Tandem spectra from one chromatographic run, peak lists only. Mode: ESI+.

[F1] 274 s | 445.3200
mass 109.064 | rel 18 / mass 121.064 | rel 19 / mass 165.127 | rel 26 / mass 173.097 | rel 29 / mass 181.123 | rel 22
mass 183.117 | rel 19 / mass 185.133 | rel 22 / mass 227.144 | rel 33 / mass 265.160 | rel 29 / mass 283.169 | rel 22
mass 301.180 | rel 26 / mass 311.202 | rel 22 / mass 313.218 | rel 18 / mass 331.228 | rel 26 / mass 391.266 | rel 21
mass 409.275 | rel 57 / mass 427.285 | rel 100 / mass 428.290 | rel 30

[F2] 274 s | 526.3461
mass 145.102 | rel 34 / mass 147.116 | rel 9 / mass 149.133 | rel 14 / mass 159.118 | rel 9 / mass 161.133 | rel 8
mass 199.148 | rel 17 / mass 201.164 | rel 13 / mass 213.164 | rel 11 / mass 215.180 | rel 12 / mass 227.145 | rel 6
mass 227.179 | rel 7 / mass 245.153 | rel 7 / mass 309.259 | rel 100 / mass 310.262 | rel 22 / mass 319.244 | rel 7
mass 337.253 | rel 20 / mass 355.264 | rel 40 / mass 356.267 | rel 12

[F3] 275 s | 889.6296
mass 181.121 | rel 3 / mass 245.157 | rel 3 / mass 277.197 | rel 2 / mass 295.207 | rel 5 / mass 296.211 | rel 2
mass 301.181 | rel 2 / mass 313.220 | rel 4 / mass 331.228 | rel 29 / mass 332.230 | rel 4 / mass 391.264 | rel 1
mass 409.274 | rel 7 / mass 410.272 | rel 2 / mass 427.286 | rel 16 / mass 428.289 | rel 8 / mass 445.296 | rel 100
mass 446.235 | rel 3 / mass 446.300 | rel 28 / mass 447.305 | rel 6

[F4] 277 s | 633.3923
mass 85.026 | rel 29 / mass 93.067 | rel 29 / mass 107.082 | rel 17 / mass 119.086 | rel 32 / mass 130.087 | rel 100
mass 131.088 | rel 26 / mass 144.101 | rel 54 / mass 145.102 | rel 20 / mass 148.099 | rel 18 / mass 151.076 | rel 14
mass 175.119 | rel 15 / mass 183.070 | rel 28 / mass 187.113 | rel 16 / mass 274.119 | rel 24 / mass 411.248 | rel 15
mass 456.309 | rel 20 / mass 470.324 | rel 18 / mass 504.309 | rel 18

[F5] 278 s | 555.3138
mass 95.082 | rel 13 / mass 107.087 | rel 11 / mass 108.088 | rel 7 / mass 109.102 | rel 11 / mass 121.099 | rel 23
mass 123.113 | rel 12 / mass 135.116 | rel 22 / mass 137.131 | rel 16 / mass 149.133 | rel 25 / mass 165.090 | rel 10
mass 219.210 | rel 60 / mass 220.208 | rel 13 / mass 237.223 | rel 100 / mass 238.226 | rel 23 / mass 239.221 | rel 7
mass 311.260 | rel 99 / mass 312.261 | rel 10 / mass 555.319 | rel 9

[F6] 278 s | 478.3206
mass 98.985 | rel 3 / mass 104.105 | rel 3 / mass 125.001 | rel 3 / mass 149.100 | rel 5 / mass 151.074 | rel 2
mass 161.134 | rel 2 / mass 165.091 | rel 25 / mass 166.092 | rel 4 / mass 179.111 | rel 3 / mass 184.074 | rel 32
mass 190.096 | rel 3 / mass 205.126 | rel 5 / mass 222.181 | rel 2 / mass 299.110 | rel 3 / mass 306.280 | rel 100
mass 307.283 | rel 25 / mass 308.286 | rel 3 / mass 335.256 | rel 3

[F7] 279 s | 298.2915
mass 82.066 | rel 15 / mass 83.083 | rel 10 / mass 91.054 | rel 23 / mass 93.070 | rel 14 / mass 105.070 | rel 21
mass 107.085 | rel 16 / mass 108.086 | rel 13 / mass 109.100 | rel 10 / mass 119.084 | rel 17 / mass 121.099 | rel 16
mass 135.120 | rel 10 / mass 250.252 | rel 46 / mass 251.255 | rel 12 / mass 260.237 | rel 9 / mass 262.255 | rel 23
mass 263.255 | rel 10 / mass 280.263 | rel 100 / mass 281.263 | rel 18

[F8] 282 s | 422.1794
mass 201.084 | rel 6 / mass 214.102 | rel 2 / mass 242.109 | rel 9 / mass 255.116 | rel 3 / mass 256.125 | rel 8
mass 257.129 | rel 5 / mass 269.134 | rel 2 / mass 270.141 | rel 100 / mass 271.144 | rel 19 / mass 282.137 | rel 3
mass 283.148 | rel 2 / mass 284.157 | rel 23 / mass 285.160 | rel 4 / mass 328.147 | rel 4 / mass 342.163 | rel 8
mass 343.168 | rel 3 / mass 344.177 | rel 16 / mass 345.179 | rel 4

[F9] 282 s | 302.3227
mass 95.086 | rel 18 / mass 102.088 | rel 22 / mass 131.083 | rel 16 / mass 175.149 | rel 23 / mass 185.109 | rel 18
mass 249.088 | rel 16 / mass 258.277 | rel 26 / mass 284.295 | rel 100 / mass 285.259 | rel 20

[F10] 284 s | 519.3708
mass 95.087 | rel 6 / mass 109.104 | rel 6 / mass 119.084 | rel 6 / mass 121.100 | rel 8 / mass 133.099 | rel 5
mass 141.066 | rel 100 / mass 142.069 | rel 10 / mass 184.073 | rel 12 / mass 202.015 | rel 11 / mass 245.233 | rel 6
mass 252.270 | rel 23 / mass 263.242 | rel 6 / mass 264.269 | rel 44 / mass 265.274 | rel 10 / mass 337.274 | rel 91
mass 350.255 | rel 6 / mass 417.312 | rel 15 / mass 517.348 | rel 28

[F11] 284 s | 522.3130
mass 93.069 | rel 5 / mass 109.101 | rel 6 / mass 133.099 | rel 4 / mass 135.115 | rel 3 / mass 141.067 | rel 17
mass 192.051 | rel 3 / mass 245.045 | rel 4 / mass 245.223 | rel 3 / mass 252.265 | rel 4 / mass 263.234 | rel 4
mass 264.270 | rel 6 / mass 337.275 | rel 100 / mass 338.277 | rel 17 / mass 339.280 | rel 3 / mass 350.272 | rel 5
mass 418.311 | rel 4 / mass 519.344 | rel 5 / mass 520.346 | rel 6

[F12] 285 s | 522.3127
mass 95.086 | rel 5 / mass 109.101 | rel 6 / mass 119.086 | rel 4 / mass 133.102 | rel 6 / mass 137.131 | rel 4
mass 141.066 | rel 11 / mass 147.118 | rel 6 / mass 161.137 | rel 5 / mass 163.149 | rel 6 / mass 165.095 | rel 4
mass 167.151 | rel 3 / mass 175.151 | rel 5 / mass 263.237 | rel 3 / mass 264.269 | rel 3 / mass 337.276 | rel 100
mass 338.278 | rel 22 / mass 350.268 | rel 5 / mass 519.346 | rel 6

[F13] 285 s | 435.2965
mass 109.100 | rel 15 / mass 119.086 | rel 14 / mass 135.082 | rel 28 / mass 147.046 | rel 27 / mass 187.148 | rel 23
mass 189.166 | rel 14 / mass 190.963 | rel 13 / mass 203.184 | rel 15 / mass 215.183 | rel 18 / mass 256.222 | rel 18
mass 295.153 | rel 45 / mass 309.169 | rel 16 / mass 333.242 | rel 100 / mass 334.245 | rel 18 / mass 341.245 | rel 17
mass 357.235 | rel 38 / mass 375.258 | rel 60 / mass 433.260 | rel 20

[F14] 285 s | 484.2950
mass 88.036 | rel 6 / mass 98.985 | rel 12 / mass 108.084 | rel 5 / mass 123.038 | rel 8 / mass 149.096 | rel 6
mass 155.011 | rel 9 / mass 184.070 | rel 5 / mass 185.067 | rel 5 / mass 219.138 | rel 7 / mass 225.038 | rel 7
mass 225.225 | rel 6 / mass 299.061 | rel 5 / mass 299.257 | rel 100 / mass 300.259 | rel 16 / mass 301.267 | rel 6
mass 312.258 | rel 6 / mass 336.287 | rel 5 / mass 360.008 | rel 5

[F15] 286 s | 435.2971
mass 96.092 | rel 6 / mass 115.054 | rel 9 / mass 119.083 | rel 9 / mass 161.132 | rel 11 / mass 203.175 | rel 6
mass 207.089 | rel 6 / mass 215.180 | rel 11 / mass 291.109 | rel 7 / mass 295.152 | rel 48 / mass 296.163 | rel 10
mass 333.240 | rel 100 / mass 334.245 | rel 22 / mass 335.244 | rel 7 / mass 357.242 | rel 42 / mass 358.249 | rel 7
mass 375.247 | rel 34 / mass 376.258 | rel 16 / mass 433.251 | rel 7

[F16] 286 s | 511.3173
mass 125.998 | rel 9 / mass 144.081 | rel 20 / mass 145.082 | rel 14 / mass 151.075 | rel 100 / mass 152.081 | rel 12
mass 173.087 | rel 9 / mass 189.127 | rel 13 / mass 191.108 | rel 12 / mass 203.052 | rel 27 / mass 205.123 | rel 14
mass 227.055 | rel 11 / mass 259.086 | rel 12 / mass 337.259 | rel 9 / mass 431.247 | rel 10 / mass 449.257 | rel 32
mass 450.261 | rel 23 / mass 467.266 | rel 20 / mass 509.317 | rel 17

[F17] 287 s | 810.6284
mass 84.046 | rel 3 / mass 135.118 | rel 4 / mass 147.119 | rel 5 / mass 255.211 | rel 12 / mass 399.322 | rel 4
mass 415.189 | rel 5 / mass 415.283 | rel 100 / mass 416.284 | rel 39 / mass 417.285 | rel 11 / mass 421.167 | rel 3
mass 433.294 | rel 11 / mass 435.272 | rel 3 / mass 448.220 | rel 4 / mass 495.296 | rel 3 / mass 527.261 | rel 3
mass 641.296 | rel 3 / mass 667.465 | rel 3 / mass 668.348 | rel 3

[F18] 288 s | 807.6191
mass 357.280 | rel 8 / mass 358.283 | rel 2 / mass 415.283 | rel 100 / mass 416.286 | rel 28 / mass 417.290 | rel 3
mass 433.293 | rel 13 / mass 434.297 | rel 3 / mass 449.259 | rel 1 / mass 805.528 | rel 1

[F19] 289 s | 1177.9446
mass 243.212 | rel 1 / mass 321.258 | rel 1 / mass 339.269 | rel 6 / mass 340.273 | rel 2 / mass 357.279 | rel 100
mass 358.283 | rel 27 / mass 359.285 | rel 3 / mass 375.290 | rel 15 / mass 376.293 | rel 3 / mass 393.302 | rel 1
mass 767.585 | rel 2 / mass 785.591 | rel 6 / mass 786.595 | rel 3

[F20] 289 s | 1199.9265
mass 415.282 | rel 100 / mass 416.286 | rel 26 / mass 417.289 | rel 4 / mass 433.293 | rel 13 / mass 434.298 | rel 3
mass 807.573 | rel 10 / mass 808.576 | rel 5 / mass 809.581 | rel 1

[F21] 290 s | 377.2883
mass 95.085 | rel 45 / mass 107.085 | rel 71 / mass 109.103 | rel 47 / mass 119.085 | rel 54 / mass 121.100 | rel 59
mass 133.102 | rel 60 / mass 135.116 | rel 100 / mass 147.117 | rel 90 / mass 149.131 | rel 55 / mass 159.116 | rel 46
mass 161.133 | rel 68 / mass 175.148 | rel 72 / mass 187.149 | rel 43 / mass 215.181 | rel 83 / mass 247.168 | rel 36
mass 261.186 | rel 39 / mass 357.280 | rel 86 / mass 358.279 | rel 35

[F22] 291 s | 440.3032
mass 98.984 | rel 47 / mass 107.087 | rel 4 / mass 116.994 | rel 3 / mass 119.087 | rel 3 / mass 133.098 | rel 3
mass 155.010 | rel 100 / mass 156.014 | rel 6 / mass 165.091 | rel 3 / mass 173.017 | rel 7 / mass 201.163 | rel 3
mass 202.110 | rel 3 / mass 205.125 | rel 4 / mass 230.202 | rel 4 / mass 269.262 | rel 3 / mass 299.259 | rel 44
mass 300.262 | rel 7 / mass 323.250 | rel 3 / mass 339.227 | rel 4

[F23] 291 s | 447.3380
mass 133.101 | rel 31 / mass 145.103 | rel 24 / mass 159.116 | rel 38 / mass 161.134 | rel 16 / mass 171.117 | rel 19
mass 173.134 | rel 40 / mass 175.149 | rel 20 / mass 187.149 | rel 41 / mass 199.148 | rel 19 / mass 279.211 | rel 26
mass 297.223 | rel 50 / mass 315.231 | rel 100 / mass 316.238 | rel 23 / mass 333.247 | rel 18 / mass 411.291 | rel 76
mass 412.293 | rel 26 / mass 429.301 | rel 94 / mass 430.305 | rel 23

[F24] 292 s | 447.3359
mass 133.101 | rel 28 / mass 135.118 | rel 14 / mass 145.101 | rel 23 / mass 159.118 | rel 22 / mass 171.118 | rel 18
mass 173.133 | rel 40 / mass 185.133 | rel 19 / mass 187.149 | rel 52 / mass 197.133 | rel 14 / mass 279.211 | rel 26
mass 297.223 | rel 43 / mass 315.234 | rel 100 / mass 316.237 | rel 23 / mass 333.244 | rel 17 / mass 411.290 | rel 61
mass 412.294 | rel 15 / mass 429.300 | rel 63 / mass 430.303 | rel 23

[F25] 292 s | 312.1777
mass 103.054 | rel 7 / mass 112.076 | rel 5 / mass 115.055 | rel 3 / mass 131.050 | rel 16 / mass 138.092 | rel 5
mass 141.070 | rel 91 / mass 142.073 | rel 7 / mass 159.042 | rel 4 / mass 161.061 | rel 6 / mass 169.066 | rel 100
mass 170.070 | rel 11 / mass 185.056 | rel 5 / mass 197.059 | rel 32 / mass 198.064 | rel 3 / mass 199.078 | rel 23
mass 200.082 | rel 3 / mass 227.073 | rel 27 / mass 228.073 | rel 7

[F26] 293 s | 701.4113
mass 347.091 | rel 10 / mass 359.180 | rel 9 / mass 359.680 | rel 6 / mass 365.108 | rel 22 / mass 377.269 | rel 10
mass 393.253 | rel 6 / mass 421.130 | rel 12 / mass 539.320 | rel 100 / mass 540.322 | rel 25 / mass 541.327 | rel 6

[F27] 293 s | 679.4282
mass 95.085 | rel 9 / mass 109.102 | rel 8 / mass 123.117 | rel 10 / mass 133.100 | rel 9 / mass 135.118 | rel 7
mass 151.148 | rel 9 / mass 161.132 | rel 12 / mass 163.150 | rel 13 / mass 165.165 | rel 9 / mass 175.147 | rel 12
mass 189.164 | rel 6 / mass 245.228 | rel 72 / mass 246.229 | rel 12 / mass 263.238 | rel 100 / mass 264.241 | rel 16
mass 337.275 | rel 71 / mass 338.279 | rel 17 / mass 622.033 | rel 8

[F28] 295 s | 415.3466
mass 107.086 | rel 14 / mass 119.085 | rel 19 / mass 145.101 | rel 37 / mass 147.117 | rel 17 / mass 159.117 | rel 28
mass 161.134 | rel 17 / mass 173.133 | rel 24 / mass 185.135 | rel 14 / mass 199.151 | rel 28 / mass 213.164 | rel 35
mass 215.180 | rel 11 / mass 227.180 | rel 31 / mass 241.194 | rel 12 / mass 255.209 | rel 17 / mass 289.218 | rel 11
mass 315.233 | rel 16 / mass 397.312 | rel 100 / mass 398.315 | rel 31

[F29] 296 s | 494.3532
mass 98.982 | rel 3 / mass 104.108 | rel 18 / mass 125.097 | rel 4 / mass 149.131 | rel 3 / mass 178.050 | rel 6
mass 179.069 | rel 6 / mass 184.074 | rel 100 / mass 185.075 | rel 11 / mass 193.040 | rel 4 / mass 196.059 | rel 6
mass 258.116 | rel 5 / mass 267.134 | rel 6 / mass 290.290 | rel 4 / mass 299.247 | rel 3 / mass 311.259 | rel 7
mass 336.286 | rel 7 / mass 370.194 | rel 4 / mass 475.329 | rel 5

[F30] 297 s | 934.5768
mass 129.102 | rel 20 / mass 143.117 | rel 12 / mass 171.110 | rel 19 / mass 187.109 | rel 100 / mass 203.137 | rel 15
mass 209.093 | rel 14 / mass 211.151 | rel 14 / mass 242.153 | rel 16 / mass 274.088 | rel 33 / mass 313.186 | rel 15
mass 341.218 | rel 11 / mass 371.138 | rel 69 / mass 456.233 | rel 16 / mass 484.227 | rel 48 / mass 485.228 | rel 25
mass 597.310 | rel 45 / mass 598.299 | rel 13 / mass 737.370 | rel 21

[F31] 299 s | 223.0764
mass 132.960 | rel 23 / mass 149.022 | rel 20 / mass 169.037 | rel 56 / mass 181.041 | rel 17 / mass 191.001 | rel 49
mass 191.994 | rel 21 / mass 194.993 | rel 35 / mass 206.117 | rel 17 / mass 207.032 | rel 79 / mass 209.014 | rel 100

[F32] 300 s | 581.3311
mass 95.086 | rel 15 / mass 109.101 | rel 16 / mass 121.101 | rel 8 / mass 123.117 | rel 11 / mass 133.102 | rel 7
mass 135.118 | rel 8 / mass 137.132 | rel 7 / mass 149.134 | rel 12 / mass 161.133 | rel 13 / mass 163.148 | rel 15
mass 175.148 | rel 12 / mass 179.180 | rel 8 / mass 245.228 | rel 62 / mass 246.232 | rel 10 / mass 263.238 | rel 100
mass 264.241 | rel 22 / mass 337.275 | rel 40 / mass 338.277 | rel 8

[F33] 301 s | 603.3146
mass 115.039 | rel 2 / mass 146.969 | rel 3 / mass 149.021 | rel 2 / mass 173.133 | rel 2 / mass 203.147 | rel 2
mass 230.997 | rel 8 / mass 232.985 | rel 2 / mass 249.008 | rel 11 / mass 283.124 | rel 2 / mass 323.037 | rel 2
mass 341.056 | rel 8 / mass 377.196 | rel 2 / mass 377.267 | rel 100 / mass 378.272 | rel 19 / mass 419.278 | rel 3
mass 469.305 | rel 2 / mass 485.281 | rel 2 / mass 505.310 | rel 4

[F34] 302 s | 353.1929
mass 93.069 | rel 22 / mass 94.073 | rel 8 / mass 107.087 | rel 34 / mass 108.087 | rel 10 / mass 109.103 | rel 13
mass 119.084 | rel 9 / mass 131.088 | rel 11 / mass 145.102 | rel 18 / mass 147.124 | rel 11 / mass 149.136 | rel 11
mass 161.130 | rel 12 / mass 173.133 | rel 10 / mass 177.162 | rel 12 / mass 245.163 | rel 8 / mass 245.229 | rel 13
mass 261.221 | rel 14 / mass 307.171 | rel 100 / mass 308.174 | rel 21

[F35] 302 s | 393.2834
mass 191.109 | rel 4 / mass 215.107 | rel 11 / mass 225.129 | rel 4 / mass 234.079 | rel 3 / mass 243.143 | rel 8
mass 267.176 | rel 13 / mass 268.182 | rel 3 / mass 285.186 | rel 17 / mass 286.192 | rel 7 / mass 303.201 | rel 3
mass 307.168 | rel 55 / mass 308.170 | rel 12 / mass 309.190 | rel 4 / mass 313.175 | rel 5 / mass 353.174 | rel 100
mass 354.176 | rel 16 / mass 355.174 | rel 3 / mass 371.184 | rel 12

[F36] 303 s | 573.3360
mass 95.085 | rel 3 / mass 98.984 | rel 6 / mass 155.011 | rel 15 / mass 173.022 | rel 3 / mass 239.238 | rel 3
mass 257.247 | rel 1 / mass 261.037 | rel 4 / mass 313.275 | rel 100 / mass 314.278 | rel 24 / mass 315.283 | rel 2
mass 317.065 | rel 2 / mass 335.076 | rel 2

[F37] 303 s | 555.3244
mass 85.104 | rel 2 / mass 95.084 | rel 3 / mass 98.984 | rel 13 / mass 109.023 | rel 3 / mass 123.116 | rel 3
mass 137.132 | rel 2 / mass 155.011 | rel 100 / mass 156.015 | rel 5 / mass 160.077 | rel 3 / mass 173.022 | rel 2
mass 221.229 | rel 3 / mass 239.238 | rel 9 / mass 240.237 | rel 2 / mass 243.029 | rel 2 / mass 313.275 | rel 30
mass 314.275 | rel 5 / mass 317.067 | rel 3 / mass 537.295 | rel 2

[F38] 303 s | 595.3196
mass 120.966 | rel 8 / mass 176.992 | rel 15 / mass 195.005 | rel 6 / mass 203.052 | rel 14 / mass 265.010 | rel 38
mass 265.180 | rel 4 / mass 266.015 | rel 4 / mass 283.020 | rel 91 / mass 284.027 | rel 8 / mass 313.276 | rel 100
mass 314.280 | rel 29 / mass 357.058 | rel 8 / mass 358.068 | rel 4 / mass 415.220 | rel 44 / mass 416.228 | rel 19
mass 433.237 | rel 27 / mass 434.243 | rel 6 / mass 577.281 | rel 6

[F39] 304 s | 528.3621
mass 135.117 | rel 10 / mass 147.117 | rel 10 / mass 149.132 | rel 9 / mass 161.133 | rel 14 / mass 177.127 | rel 10
mass 201.164 | rel 15 / mass 211.149 | rel 14 / mass 215.180 | rel 24 / mass 218.082 | rel 10 / mass 229.160 | rel 17
mass 229.197 | rel 11 / mass 236.092 | rel 39 / mass 243.176 | rel 9 / mass 321.259 | rel 27 / mass 339.270 | rel 55
mass 340.272 | rel 14 / mass 492.312 | rel 100 / mass 493.315 | rel 35

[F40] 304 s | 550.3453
mass 161.132 | rel 6 / mass 176.037 | rel 4 / mass 184.073 | rel 8 / mass 215.178 | rel 4 / mass 321.252 | rel 3
mass 339.274 | rel 4 / mass 340.277 | rel 4 / mass 397.273 | rel 4 / mass 417.258 | rel 5 / mass 453.195 | rel 4
mass 492.310 | rel 7 / mass 493.312 | rel 5 / mass 514.295 | rel 6 / mass 515.295 | rel 4 / mass 532.305 | rel 100
mass 533.308 | rel 30 / mass 534.312 | rel 7 / mass 548.278 | rel 12

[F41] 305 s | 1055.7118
mass 236.092 | rel 1 / mass 321.259 | rel 2 / mass 339.270 | rel 8 / mass 340.275 | rel 3 / mass 382.205 | rel 1
mass 492.311 | rel 100 / mass 493.315 | rel 31 / mass 494.319 | rel 6 / mass 510.323 | rel 28 / mass 511.327 | rel 9
mass 512.328 | rel 2 / mass 528.333 | rel 22 / mass 529.338 | rel 7 / mass 530.340 | rel 1

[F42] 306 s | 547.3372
mass 175.149 | rel 5 / mass 184.075 | rel 10 / mass 211.149 | rel 6 / mass 225.161 | rel 6 / mass 236.094 | rel 14
mass 243.205 | rel 10 / mass 321.254 | rel 12 / mass 339.269 | rel 15 / mass 397.271 | rel 11 / mass 492.314 | rel 37
mass 493.321 | rel 11 / mass 494.014 | rel 5 / mass 514.298 | rel 11 / mass 522.292 | rel 10 / mass 530.264 | rel 8
mass 532.304 | rel 100 / mass 533.307 | rel 8 / mass 540.309 | rel 5

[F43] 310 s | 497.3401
mass 95.083 | rel 18 / mass 97.028 | rel 21 / mass 107.085 | rel 32 / mass 109.101 | rel 17 / mass 121.102 | rel 23
mass 127.040 | rel 21 / mass 135.115 | rel 16 / mass 147.118 | rel 18 / mass 149.131 | rel 18 / mass 173.137 | rel 15
mass 179.070 | rel 21 / mass 187.148 | rel 19 / mass 261.223 | rel 20 / mass 335.258 | rel 100 / mass 336.268 | rel 22
mass 337.272 | rel 24 / mass 457.235 | rel 30 / mass 473.202 | rel 18

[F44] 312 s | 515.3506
mass 93.070 | rel 12 / mass 107.085 | rel 17 / mass 109.101 | rel 16 / mass 121.100 | rel 23 / mass 131.085 | rel 14
mass 133.102 | rel 12 / mass 135.117 | rel 24 / mass 145.102 | rel 18 / mass 147.118 | rel 15 / mass 149.132 | rel 25
mass 159.118 | rel 15 / mass 163.148 | rel 17 / mass 173.134 | rel 24 / mass 187.148 | rel 16 / mass 243.211 | rel 26
mass 261.223 | rel 100 / mass 262.225 | rel 18 / mass 335.259 | rel 18

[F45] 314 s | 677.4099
mass 219.013 | rel 4 / mass 266.155 | rel 5 / mass 347.178 | rel 10 / mass 365.108 | rel 18 / mass 366.114 | rel 4
mass 421.127 | rel 12 / mass 515.322 | rel 100 / mass 516.327 | rel 31 / mass 517.339 | rel 5

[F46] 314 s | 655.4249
mass 85.100 | rel 2 / mass 95.084 | rel 4 / mass 97.103 | rel 2 / mass 109.100 | rel 5 / mass 123.117 | rel 5
mass 125.133 | rel 3 / mass 145.049 | rel 3 / mass 163.060 | rel 3 / mass 221.227 | rel 4 / mass 239.237 | rel 64
mass 240.239 | rel 7 / mass 257.248 | rel 12 / mass 275.259 | rel 2 / mass 313.275 | rel 100 / mass 314.279 | rel 21
mass 315.285 | rel 1 / mass 331.286 | rel 9 / mass 332.291 | rel 3

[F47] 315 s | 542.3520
mass 86.094 | rel 1 / mass 104.107 | rel 35 / mass 105.110 | rel 3 / mass 146.982 | rel 26 / mass 164.992 | rel 2
mass 176.994 | rel 4 / mass 184.076 | rel 3 / mass 216.978 | rel 2 / mass 337.207 | rel 2 / mass 337.275 | rel 18
mass 338.279 | rel 3 / mass 359.256 | rel 1 / mass 439.223 | rel 4 / mass 473.196 | rel 3 / mass 483.249 | rel 100
mass 484.253 | rel 24 / mass 485.254 | rel 4 / mass 502.324 | rel 2

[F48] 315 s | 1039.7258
mass 104.106 | rel 14 / mass 155.073 | rel 2 / mass 184.074 | rel 34 / mass 185.077 | rel 2 / mass 337.285 | rel 1
mass 483.249 | rel 3 / mass 484.256 | rel 1 / mass 502.334 | rel 7 / mass 503.335 | rel 2 / mass 520.220 | rel 2
mass 520.341 | rel 100 / mass 521.346 | rel 27 / mass 522.349 | rel 4 / mass 534.349 | rel 2 / mass 542.322 | rel 9
mass 543.326 | rel 2 / mass 623.440 | rel 1

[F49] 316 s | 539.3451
mass 86.098 | rel 3 / mass 104.108 | rel 31 / mass 109.099 | rel 3 / mass 146.981 | rel 17 / mass 184.076 | rel 9
mass 216.980 | rel 4 / mass 240.102 | rel 3 / mass 337.210 | rel 7 / mass 337.274 | rel 21 / mass 338.212 | rel 3
mass 359.256 | rel 3 / mass 439.228 | rel 3 / mass 473.198 | rel 7 / mass 483.172 | rel 3 / mass 483.251 | rel 100
mass 484.255 | rel 8 / mass 502.334 | rel 5 / mass 537.307 | rel 8

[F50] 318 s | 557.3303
mass 95.086 | rel 10 / mass 97.101 | rel 2 / mass 109.029 | rel 2 / mass 109.101 | rel 12 / mass 123.117 | rel 6
mass 137.132 | rel 4 / mass 151.148 | rel 3 / mass 191.001 | rel 4 / mass 221.227 | rel 6 / mass 239.238 | rel 60
mass 240.240 | rel 10 / mass 257.248 | rel 16 / mass 258.251 | rel 3 / mass 275.260 | rel 2 / mass 313.275 | rel 100
mass 314.278 | rel 22 / mass 315.279 | rel 2 / mass 331.286 | rel 2

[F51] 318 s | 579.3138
mass 115.036 | rel 1 / mass 149.020 | rel 3 / mass 155.010 | rel 7 / mass 169.048 | rel 2 / mass 212.987 | rel 4
mass 230.996 | rel 7 / mass 249.005 | rel 13 / mass 339.290 | rel 2 / mass 341.055 | rel 7 / mass 353.267 | rel 100
mass 354.271 | rel 22 / mass 355.270 | rel 2 / mass 395.282 | rel 4 / mass 445.289 | rel 1 / mass 461.297 | rel 1
mass 481.309 | rel 3 / mass 561.277 | rel 2

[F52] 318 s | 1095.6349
mass 109.028 | rel 1 / mass 111.045 | rel 2 / mass 127.038 | rel 2 / mass 151.006 | rel 1 / mass 191.002 | rel 7
mass 209.011 | rel 3 / mass 221.227 | rel 1 / mass 239.238 | rel 31 / mass 240.242 | rel 5 / mass 257.248 | rel 3
mass 265.042 | rel 2 / mass 313.274 | rel 11 / mass 314.276 | rel 2 / mass 355.285 | rel 1 / mass 539.289 | rel 100
mass 540.293 | rel 26 / mass 541.291 | rel 8 / mass 542.295 | rel 2

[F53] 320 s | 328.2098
mass 95.082 | rel 3 / mass 103.054 | rel 51 / mass 104.058 | rel 3 / mass 131.049 | rel 100 / mass 131.082 | rel 3
mass 132.050 | rel 8 / mass 135.044 | rel 4 / mass 152.106 | rel 8 / mass 161.058 | rel 13 / mass 162.064 | rel 3
mass 167.132 | rel 3 / mass 213.160 | rel 3 / mass 313.291 | rel 4

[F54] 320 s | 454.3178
mass 98.982 | rel 8 / mass 105.070 | rel 3 / mass 109.100 | rel 4 / mass 135.078 | rel 7 / mass 137.055 | rel 3
mass 155.010 | rel 18 / mass 163.074 | rel 3 / mass 177.090 | rel 7 / mass 178.103 | rel 3 / mass 206.127 | rel 3
mass 239.237 | rel 4 / mass 257.247 | rel 11 / mass 258.249 | rel 5 / mass 275.248 | rel 3 / mass 282.279 | rel 8
mass 313.274 | rel 100 / mass 314.282 | rel 16 / mass 315.281 | rel 3

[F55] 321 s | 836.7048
mass 130.052 | rel 20 / mass 145.100 | rel 26 / mass 193.085 | rel 20 / mass 253.198 | rel 65 / mass 254.199 | rel 23
mass 264.998 | rel 19 / mass 582.860 | rel 100 / mass 595.253 | rel 36 / mass 681.752 | rel 25 / mass 724.745 | rel 49
mass 818.581 | rel 19 / mass 833.475 | rel 32

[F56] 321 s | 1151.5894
mass 125.058 | rel 1 / mass 339.290 | rel 2 / mass 353.266 | rel 2 / mass 369.248 | rel 2 / mass 375.025 | rel 3
mass 577.234 | rel 4 / mass 579.288 | rel 2 / mass 595.171 | rel 5 / mass 595.247 | rel 100 / mass 596.251 | rel 34
mass 597.251 | rel 11 / mass 598.239 | rel 2 / mass 599.228 | rel 2 / mass 613.256 | rel 22 / mass 614.258 | rel 5
mass 615.263 | rel 4 / mass 636.268 | rel 3 / mass 926.542 | rel 2

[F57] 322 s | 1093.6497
mass 123.119 | rel 1 / mass 127.039 | rel 3 / mass 151.008 | rel 3 / mass 155.072 | rel 2 / mass 191.001 | rel 4
mass 209.013 | rel 2 / mass 239.238 | rel 26 / mass 240.243 | rel 2 / mass 257.264 | rel 1 / mass 313.272 | rel 10
mass 314.277 | rel 1 / mass 537.204 | rel 3 / mass 537.304 | rel 100 / mass 538.230 | rel 2 / mass 538.309 | rel 18
mass 539.291 | rel 87 / mass 540.294 | rel 15 / mass 541.294 | rel 3

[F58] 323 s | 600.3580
mass 95.084 | rel 4 / mass 98.984 | rel 5 / mass 107.086 | rel 3 / mass 135.118 | rel 4 / mass 149.134 | rel 4
mass 155.012 | rel 16 / mass 173.021 | rel 4 / mass 209.153 | rel 2 / mass 247.247 | rel 3 / mass 261.035 | rel 9
mass 265.254 | rel 7 / mass 270.987 | rel 4 / mass 317.067 | rel 3 / mass 335.074 | rel 3 / mass 339.225 | rel 2
mass 339.291 | rel 100 / mass 340.294 | rel 28 / mass 341.295 | rel 4

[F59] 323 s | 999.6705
mass 175.149 | rel 22 / mass 187.150 | rel 39 / mass 189.164 | rel 23 / mass 191.180 | rel 31 / mass 201.165 | rel 46
mass 203.180 | rel 29 / mass 235.135 | rel 68 / mass 391.301 | rel 37 / mass 409.312 | rel 21 / mass 419.295 | rel 23
mass 435.289 | rel 27 / mass 437.306 | rel 100 / mass 438.308 | rel 37 / mass 439.321 | rel 22 / mass 453.304 | rel 21
mass 455.317 | rel 21 / mass 481.295 | rel 35 / mass 482.299 | rel 14

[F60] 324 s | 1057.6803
mass 124.125 | rel 39 / mass 143.083 | rel 36 / mass 155.070 | rel 87 / mass 159.065 | rel 47 / mass 313.271 | rel 100
mass 335.259 | rel 42 / mass 353.274 | rel 59 / mass 423.289 | rel 84 / mass 429.189 | rel 45 / mass 456.328 | rel 52
mass 501.291 | rel 38 / mass 537.308 | rel 62 / mass 539.297 | rel 46 / mass 540.299 | rel 71 / mass 541.303 | rel 70
mass 595.251 | rel 92 / mass 601.272 | rel 50 / mass 613.242 | rel 46

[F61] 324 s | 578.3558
mass 110.105 | rel 3 / mass 121.102 | rel 2 / mass 146.971 | rel 3 / mass 149.023 | rel 3 / mass 155.012 | rel 7
mass 212.983 | rel 2 / mass 230.958 | rel 2 / mass 230.994 | rel 9 / mass 249.004 | rel 15 / mass 313.276 | rel 2
mass 339.286 | rel 5 / mass 341.056 | rel 5 / mass 342.064 | rel 2 / mass 353.268 | rel 100 / mass 354.268 | rel 16
mass 383.267 | rel 3 / mass 445.298 | rel 2 / mass 481.315 | rel 2

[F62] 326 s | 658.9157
mass 105.070 | rel 22 / mass 109.062 | rel 20 / mass 114.093 | rel 19 / mass 115.038 | rel 29 / mass 125.096 | rel 16
mass 147.117 | rel 18 / mass 161.133 | rel 70 / mass 255.211 | rel 34 / mass 261.223 | rel 16 / mass 416.354 | rel 100
mass 417.358 | rel 56 / mass 479.142 | rel 37 / mass 587.325 | rel 17 / mass 587.816 | rel 28 / mass 601.261 | rel 51
mass 649.874 | rel 61 / mass 650.370 | rel 40 / mass 650.883 | rel 29

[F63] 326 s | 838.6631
mass 114.091 | rel 24 / mass 121.101 | rel 17 / mass 127.037 | rel 6 / mass 127.109 | rel 7 / mass 135.117 | rel 7
mass 147.115 | rel 14 / mass 159.120 | rel 8 / mass 161.133 | rel 22 / mass 255.213 | rel 100 / mass 256.214 | rel 17
mass 261.223 | rel 17 / mass 398.345 | rel 9 / mass 423.277 | rel 11 / mass 695.487 | rel 19 / mass 696.491 | rel 7
mass 820.603 | rel 40 / mass 821.607 | rel 10 / mass 836.662 | rel 9

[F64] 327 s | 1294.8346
mass 97.030 | rel 9 / mass 115.037 | rel 9 / mass 145.049 | rel 9 / mass 155.068 | rel 19 / mass 243.207 | rel 9
mass 255.213 | rel 41 / mass 256.217 | rel 18 / mass 261.223 | rel 23 / mass 273.222 | rel 36 / mass 398.342 | rel 42
mass 399.347 | rel 14 / mass 405.271 | rel 34 / mass 416.354 | rel 100 / mass 417.361 | rel 20 / mass 423.273 | rel 31
mass 838.622 | rel 33 / mass 839.619 | rel 16 / mass 1162.699 | rel 10

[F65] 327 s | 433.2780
mass 135.080 | rel 45 / mass 145.106 | rel 26 / mass 163.152 | rel 23 / mass 165.096 | rel 18 / mass 177.130 | rel 18
mass 195.064 | rel 26 / mass 282.966 | rel 18 / mass 290.230 | rel 26 / mass 331.222 | rel 100 / mass 332.228 | rel 20
mass 333.225 | rel 36 / mass 355.228 | rel 56 / mass 373.233 | rel 86 / mass 374.234 | rel 22 / mass 375.240 | rel 19
mass 394.222 | rel 20 / mass 414.311 | rel 21 / mass 431.206 | rel 19

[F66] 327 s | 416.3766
mass 95.085 | rel 13 / mass 107.090 | rel 13 / mass 109.099 | rel 14 / mass 124.115 | rel 18 / mass 131.087 | rel 15
mass 135.115 | rel 28 / mass 143.086 | rel 15 / mass 147.115 | rel 17 / mass 149.134 | rel 15 / mass 159.121 | rel 25
mass 161.132 | rel 99 / mass 162.135 | rel 13 / mass 173.133 | rel 19 / mass 255.212 | rel 100 / mass 256.216 | rel 16
mass 273.221 | rel 66 / mass 398.342 | rel 71 / mass 399.339 | rel 15

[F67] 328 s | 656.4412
mass 95.082 | rel 8 / mass 109.099 | rel 7 / mass 145.048 | rel 6 / mass 163.063 | rel 9 / mass 171.120 | rel 6
mass 239.239 | rel 61 / mass 240.241 | rel 17 / mass 257.248 | rel 13 / mass 311.065 | rel 6 / mass 313.274 | rel 100
mass 314.275 | rel 24 / mass 315.272 | rel 7 / mass 331.283 | rel 14 / mass 332.289 | rel 7 / mass 347.169 | rel 8
mass 416.352 | rel 16 / mass 417.363 | rel 6 / mass 622.035 | rel 9

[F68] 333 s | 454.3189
mass 95.085 | rel 2 / mass 98.981 | rel 2 / mass 109.103 | rel 2 / mass 123.116 | rel 2 / mass 124.014 | rel 1
mass 155.011 | rel 5 / mass 165.092 | rel 2 / mass 173.021 | rel 2 / mass 216.064 | rel 2 / mass 239.240 | rel 3
mass 257.248 | rel 2 / mass 282.280 | rel 14 / mass 283.284 | rel 5 / mass 313.274 | rel 100 / mass 314.279 | rel 21
mass 315.283 | rel 2

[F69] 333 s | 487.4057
mass 83.081 | rel 13 / mass 95.082 | rel 9 / mass 109.096 | rel 8 / mass 149.097 | rel 12 / mass 155.017 | rel 17
mass 165.089 | rel 8 / mass 178.051 | rel 19 / mass 184.078 | rel 26 / mass 189.160 | rel 9 / mass 196.063 | rel 9
mass 208.938 | rel 8 / mass 285.103 | rel 9 / mass 312.168 | rel 8 / mass 313.274 | rel 100 / mass 314.282 | rel 36
mass 326.305 | rel 17 / mass 401.158 | rel 12 / mass 472.315 | rel 13

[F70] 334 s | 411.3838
mass 95.088 | rel 13 / mass 98.978 | rel 9 / mass 116.987 | rel 11 / mass 133.099 | rel 9 / mass 136.933 | rel 8
mass 149.097 | rel 100 / mass 150.099 | rel 9 / mass 154.943 | rel 18 / mass 172.959 | rel 11 / mass 174.102 | rel 17
mass 175.114 | rel 19 / mass 189.128 | rel 69 / mass 190.131 | rel 18 / mass 190.965 | rel 26 / mass 203.144 | rel 16
mass 228.982 | rel 21 / mass 246.984 | rel 11 / mass 331.219 | rel 9

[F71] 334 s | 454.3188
mass 95.085 | rel 2 / mass 98.984 | rel 3 / mass 109.100 | rel 2 / mass 123.117 | rel 1 / mass 155.011 | rel 4
mass 173.022 | rel 3 / mass 216.065 | rel 2 / mass 239.238 | rel 3 / mass 257.246 | rel 1 / mass 282.280 | rel 19
mass 283.284 | rel 4 / mass 313.275 | rel 100 / mass 314.278 | rel 19 / mass 315.283 | rel 2 / mass 393.243 | rel 1

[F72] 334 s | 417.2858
mass 93.072 | rel 10 / mass 105.068 | rel 13 / mass 125.018 | rel 10 / mass 147.084 | rel 10 / mass 147.116 | rel 16
mass 201.166 | rel 11 / mass 213.935 | rel 15 / mass 213.961 | rel 17 / mass 219.154 | rel 12 / mass 226.940 | rel 20
mass 254.105 | rel 13 / mass 271.986 | rel 14 / mass 296.154 | rel 12 / mass 315.228 | rel 100 / mass 316.232 | rel 17
mass 339.233 | rel 19 / mass 349.168 | rel 13 / mass 349.233 | rel 11

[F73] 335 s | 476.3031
mass 120.969 | rel 7 / mass 161.136 | rel 5 / mass 163.112 | rel 6 / mass 164.084 | rel 6 / mass 165.091 | rel 100
mass 166.096 | rel 6 / mass 178.050 | rel 11 / mass 179.057 | rel 6 / mass 195.006 | rel 27 / mass 196.061 | rel 7
mass 282.142 | rel 6 / mass 313.279 | rel 35 / mass 314.284 | rel 7 / mass 353.275 | rel 11 / mass 365.199 | rel 6
mass 415.224 | rel 17 / mass 433.235 | rel 89 / mass 434.247 | rel 19

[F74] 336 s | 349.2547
mass 96.088 | rel 13 / mass 98.977 | rel 100 / mass 116.988 | rel 24 / mass 134.997 | rel 68 / mass 136.993 | rel 11
mass 153.011 | rel 15 / mass 169.060 | rel 11 / mass 207.141 | rel 11 / mass 263.141 | rel 12 / mass 265.145 | rel 16
mass 283.159 | rel 19 / mass 305.181 | rel 22 / mass 306.191 | rel 15 / mass 308.163 | rel 14 / mass 309.167 | rel 19
mass 321.181 | rel 15 / mass 323.183 | rel 20 / mass 324.194 | rel 22

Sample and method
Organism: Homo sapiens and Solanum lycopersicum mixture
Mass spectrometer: maXis
Preparation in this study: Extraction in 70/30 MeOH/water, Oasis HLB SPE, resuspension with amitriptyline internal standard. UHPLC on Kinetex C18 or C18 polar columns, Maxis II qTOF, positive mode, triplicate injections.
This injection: extract: 70/30 methanol/water, SPE Oasis HLB; material: mixture of human serum (NIST SRM 1950), human fecal extracts and tomato seedling extract; serum percent: 0
Title: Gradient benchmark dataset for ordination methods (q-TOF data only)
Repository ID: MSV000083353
